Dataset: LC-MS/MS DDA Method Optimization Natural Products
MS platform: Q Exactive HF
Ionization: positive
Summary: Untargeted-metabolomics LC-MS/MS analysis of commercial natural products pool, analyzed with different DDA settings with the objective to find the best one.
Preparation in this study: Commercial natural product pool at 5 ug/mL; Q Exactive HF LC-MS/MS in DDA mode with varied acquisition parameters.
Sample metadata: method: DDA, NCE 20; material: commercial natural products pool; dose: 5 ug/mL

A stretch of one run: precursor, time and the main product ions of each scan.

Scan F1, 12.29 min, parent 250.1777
strong (>30%): 250.178
medium (5-30%): 217.715
weak (<5%): 112.495 91.859 60.637 80.766 56.240 94.275 57.790

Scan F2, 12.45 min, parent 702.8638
strong (>30%): 226.952 362.926
medium (5-30%): 294.939 430.914

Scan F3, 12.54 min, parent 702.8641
strong (>30%): 226.952 362.926
medium (5-30%): 294.939 430.914

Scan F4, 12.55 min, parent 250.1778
strong (>30%): 250.178
medium (5-30%): 218.215
weak (<5%): 179.001 197.907

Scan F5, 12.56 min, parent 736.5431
strong (>30%): 74.097
medium (5-30%): 226.951 663.450 607.387

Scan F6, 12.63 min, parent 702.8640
strong (>30%): 226.952 362.926
medium (5-30%): 294.939 430.914

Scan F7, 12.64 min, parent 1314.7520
strong (>30%): 566.889 634.877 430.914 702.864 498.901 770.853 226.952
medium (5-30%): 362.925 838.835 303.349 303.310 158.964
weak (<5%): 720.175

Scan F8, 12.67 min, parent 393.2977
strong (>30%): 393.298
medium (5-30%): 303.333
weak (<5%): 215.126 303.299 74.097 369.026

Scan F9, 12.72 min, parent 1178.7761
strong (>30%): 430.914 566.889 498.901 634.877 362.927
medium (5-30%): 226.952 702.862 770.846
weak (<5%): 158.965 838.832

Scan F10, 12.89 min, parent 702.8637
strong (>30%): 226.952 362.926
medium (5-30%): 294.939 430.914

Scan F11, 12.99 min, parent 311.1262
strong (>30%): 311.126 142.939
medium (5-30%): 175.034

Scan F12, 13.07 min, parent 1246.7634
strong (>30%): 430.914 566.889 498.900 634.876 702.863 362.926
medium (5-30%): 226.952 770.847 217.787 838.833 158.964 906.819
weak (<5%): 498.820

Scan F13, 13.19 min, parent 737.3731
strong (>30%): 737.373 74.097
medium (5-30%): 226.952 220.761 362.927 664.454
weak (<5%): 430.913 158.964 81.928

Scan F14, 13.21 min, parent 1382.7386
strong (>30%): 702.863 634.877 566.889 770.849 430.914 498.902
medium (5-30%): 226.951 838.839 362.926 906.823
weak (<5%): 566.985 158.964

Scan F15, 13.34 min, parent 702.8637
strong (>30%): 226.951 362.926
medium (5-30%): 294.939 430.914

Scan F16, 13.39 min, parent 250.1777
strong (>30%): 250.177
medium (5-30%): 217.128
weak (<5%): 66.040 80.922 232.745 188.955

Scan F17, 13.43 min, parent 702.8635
strong (>30%): 226.951 362.926
medium (5-30%): 294.939 430.914 467.205

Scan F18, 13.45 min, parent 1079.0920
strong (>30%): 603.179 467.205
medium (5-30%): 671.168 739.162
weak (<5%): 693.145

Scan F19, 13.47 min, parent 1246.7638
strong (>30%): 430.914 566.889 498.901 634.876 702.862
medium (5-30%): 362.926 226.952 770.848 158.964 220.154
weak (<5%): 838.830 906.811

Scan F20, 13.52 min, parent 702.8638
strong (>30%): 226.952 362.926
medium (5-30%): 430.914 294.939

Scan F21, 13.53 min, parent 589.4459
strong (>30%): 74.097 436.400
medium (5-30%): 453.168 456.000 579.611
weak (<5%): 65.067 484.413 221.942 61.080 73.033

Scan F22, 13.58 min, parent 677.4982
strong (>30%): 524.453 74.097
medium (5-30%): 451.362
weak (<5%): 541.421

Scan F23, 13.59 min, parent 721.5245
strong (>30%): 568.478 74.097
medium (5-30%): 495.385 661.284 689.283

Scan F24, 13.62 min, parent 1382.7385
strong (>30%): 702.863 566.889 634.876 770.851 430.914 498.902
medium (5-30%): 226.951 838.844 362.926 906.817 158.964 702.725
weak (<5%): 566.789 1042.800

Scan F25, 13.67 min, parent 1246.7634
strong (>30%): 430.914 566.889 498.901 634.877 702.864 362.926
medium (5-30%): 226.952 770.852 838.833 158.964

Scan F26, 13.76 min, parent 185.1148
strong (>30%): 185.114
medium (5-30%): 113.071 171.033 169.801 95.029

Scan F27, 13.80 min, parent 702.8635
strong (>30%): 226.951 362.926
medium (5-30%): 294.939 430.914

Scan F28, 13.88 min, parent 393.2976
strong (>30%): 393.298
medium (5-30%): 303.341
weak (<5%): 230.051

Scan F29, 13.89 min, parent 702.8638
strong (>30%): 226.951 362.926
medium (5-30%): 430.914 294.939

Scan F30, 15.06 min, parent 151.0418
strong (>30%): 151.042 68.033 95.086 109.102 69.058 67.030 109.065 67.055 81.070
medium (5-30%): 69.030 123.080 110.080 105.070 57.960

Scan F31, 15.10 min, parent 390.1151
strong (>30%): 283.030 285.046
medium (5-30%): 217.872 301.042 285.010
weak (<5%): 267.033

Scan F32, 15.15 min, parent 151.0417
strong (>30%): 151.041 95.086 81.070 68.033 69.058
medium (5-30%): 100.936 67.055 109.101 109.065 105.070 123.117 67.030 125.043 82.041 123.080

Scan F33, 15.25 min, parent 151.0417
strong (>30%): 151.042 95.086 68.033 67.055 109.101 69.058
medium (5-30%): 67.030 110.080 81.070 100.936 123.080 147.181

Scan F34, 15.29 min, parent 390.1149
strong (>30%): 283.030 285.046
medium (5-30%): 217.886 301.042 285.011 217.865 303.341
weak (<5%): 184.997 325.687

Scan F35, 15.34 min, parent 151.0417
strong (>30%): 151.041 69.058 95.086 123.080 109.101
medium (5-30%): 68.033 81.070 100.936 109.065 110.080 67.030 82.053 110.072 125.043 109.077

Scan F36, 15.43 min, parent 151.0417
strong (>30%): 151.042 95.086 69.058 81.070 68.033
medium (5-30%): 109.101 110.079 67.030 123.080 82.053 67.055 95.050 100.935 80.113

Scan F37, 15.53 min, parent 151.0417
strong (>30%): 151.041 95.086
medium (5-30%): 69.058 100.936 67.030 109.101 68.033 109.065 81.070 123.080 110.080 69.045 109.077 101.017 52.072

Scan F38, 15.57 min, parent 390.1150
strong (>30%): 283.030 285.046
medium (5-30%): 217.883 301.040 217.857 267.033
weak (<5%): 285.010

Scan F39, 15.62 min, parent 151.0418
strong (>30%): 151.042 95.086 100.936 69.058 81.070
medium (5-30%): 109.065 109.102 68.033 123.080 69.045 105.070 67.030 110.080 110.072 67.055

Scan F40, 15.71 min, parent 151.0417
strong (>30%): 151.042 95.086 109.065 68.033 69.058 123.080 100.936 81.071
medium (5-30%): 110.080 67.030 109.102 110.072 69.045 105.070 91.089 109.076 76.003 113.974

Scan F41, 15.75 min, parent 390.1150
strong (>30%): 283.030 285.046
medium (5-30%): 217.877 285.010 301.041 303.335

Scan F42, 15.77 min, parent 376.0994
strong (>30%): 269.015 271.029 285.009
medium (5-30%): 268.983 303.322 51.967 246.728 89.897 108.962 140.839

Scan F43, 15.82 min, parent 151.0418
strong (>30%): 151.042 95.086 123.080 69.058
medium (5-30%): 68.033 67.030 81.070 110.080 109.065 109.101 69.045 86.024 100.936 83.049 134.086 113.847 130.979 109.076 93.055 83.930

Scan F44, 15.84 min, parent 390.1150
strong (>30%): 283.030 285.046
medium (5-30%): 301.040 285.011
weak (<5%): 267.034

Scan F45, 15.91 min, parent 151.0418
strong (>30%): 151.041 109.102 95.086 68.033 100.936
medium (5-30%): 109.065 69.058 123.080 69.045 110.072 81.070 110.080 82.053 109.076 67.030 73.048 63.957 59.059 77.017 77.976 75.044
